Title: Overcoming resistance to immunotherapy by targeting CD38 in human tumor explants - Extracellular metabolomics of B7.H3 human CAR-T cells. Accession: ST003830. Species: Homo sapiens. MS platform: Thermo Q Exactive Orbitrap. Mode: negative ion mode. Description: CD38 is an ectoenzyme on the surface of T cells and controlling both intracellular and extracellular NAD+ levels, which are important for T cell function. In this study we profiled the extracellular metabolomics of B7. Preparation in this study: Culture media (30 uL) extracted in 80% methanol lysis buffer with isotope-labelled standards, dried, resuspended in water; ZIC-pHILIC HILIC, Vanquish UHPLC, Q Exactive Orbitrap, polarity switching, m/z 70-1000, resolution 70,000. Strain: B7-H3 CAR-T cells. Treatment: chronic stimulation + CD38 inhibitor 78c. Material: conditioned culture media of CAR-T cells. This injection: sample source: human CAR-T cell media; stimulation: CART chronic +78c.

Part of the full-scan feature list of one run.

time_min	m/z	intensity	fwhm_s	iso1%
7.23	274.056	5.9e5	29	-
7.23	154.998	5.4e5	7	-
7.23	217.071	5.3e5	7	-
7.23	178.054	4.8e5	5	-
7.23	140.986	4.4e5	6	-
7.23	239.019	4.2e5	5	-
7.23	155.046	4.1e5	20	-
7.23	197.056	4.0e5	7	-
7.23	158.046	3.6e5	14	-
7.23	381.030	3.3e5	6	-
7.23	258.061	2.7e5	5	-
7.25	159.010	2.6e6	6	-
7.25	199.024	2.1e6	8	-
7.25	277.056	1.9e6	10	-
7.25	155.001	1.5e6	67	-
7.25	283.118	9.1e5	16	-
7.25	407.094	9.1e5	9	-
7.25	117.068	8.1e5	10	-
7.25	178.072	5.5e5	14	-
7.25	417.067	5.4e5	9	-
7.25	158.014	5.0e5	5	-
7.25	207.051	4.0e5	6	-
7.25	273.024	3.2e5	6	-
7.27	120.069	2.0e6	5	-
7.27	118.076	1.0e6	10	-
7.27	273.072	9.2e5	17	-
7.27	123.056	7.8e5	14	-
7.27	205.035	4.4e5	9	-
7.27	270.101	4.1e5	6	-
7.27	319.040	3.9e5	6	-
7.27	109.040	3.0e5	13	-
7.27	154.014	3.0e5	11	-
7.27	227.019	2.9e5	6	-
7.29	159.066	1.8e6	9	-
7.29	116.075	1.1e6	15	-
7.29	339.104	7.6e5	7	-
7.29	186.077	7.4e5	10	-
7.29	289.056	6.9e5	13	-
7.29	278.062	6.7e5	8	-
7.29	277.024	4.6e5	6	-
7.29	121.082	4.0e5	8	-
7.29	200.020	3.7e5	8	-
7.29	427.133	3.7e5	7	-
7.29	197.045	3.7e5	8	-
7.29	301.041	2.9e5	5	-
7.29	192.052	2.7e5	7	-
7.30	254.015	2.4e6	13	-
7.30	304.067	8.7e5	10	14
7.30	236.004	6.5e5	13	-
7.30	187.097	5.3e5	11	-
7.30	173.056	4.9e5	9	-
7.30	151.032	4.7e5	6	-
7.30	190.009	3.3e5	10	-
7.30	143.107	2.8e5	74	-
7.30	116.057	2.8e5	10	-
7.32	115.003	2.5e6	3	-
7.32	214.021	2.4e6	9	6
7.32	152.023	9.7e5	9	-
7.32	108.020	7.6e5	8	-
7.32	229.035	6.5e5	17	-
7.34	161.009	1.8e6	9	-
7.34	170.997	1.3e6	9	-
7.34	114.051	9.2e5	7	-
7.34	203.056	3.7e5	25	-
7.34	127.040	2.9e5	22	-
7.36	187.042	2.8e6	8	-
7.36	152.995	9.9e5	9	-
7.36	99.009	9.9e5	28	-
7.36	263.040	9.4e5	23	14
7.36	319.067	8.8e5	14	-
7.36	186.045	7.8e5	3	-
7.36	325.042	4.7e5	10	-
7.36	266.029	4.6e5	7	-
7.36	244.046	4.5e5	9	-
7.36	177.999	4.2e5	8	-
7.36	145.050	4.1e5	10	-
7.36	280.068	3.4e5	8	-
7.38	227.067	8.8e5	16	-
7.38	311.040	6.6e5	30	-
7.38	278.938	6.0e5	7	-
7.38	212.004	3.9e5	9	-
7.38	130.998	3.1e5	18	-
7.38	119.066	2.8e5	10	-
7.38	140.035	2.8e5	29	-
7.38	137.104	2.8e5	31	-
7.40	181.025	1.1e6	11	-
7.40	156.078	6.7e5	15	-
7.40	215.837	5.1e5	7	-
7.40	343.053	4.1e5	9	-
7.42	255.232	1.4e6	82	-
7.42	100.040	6.1e5	25	-
7.42	361.077	4.8e5	23	-
7.42	283.264	4.6e5	84	-
7.42	391.088	4.0e5	18	-
7.42	318.064	3.6e5	9	-
7.42	241.035	3.4e5	33	-
7.42	239.140	3.1e5	37	-
7.42	318.932	2.9e5	8	-
7.44	114.052	1.0e6	10	-
7.44	114.052	9.2e5	7	-
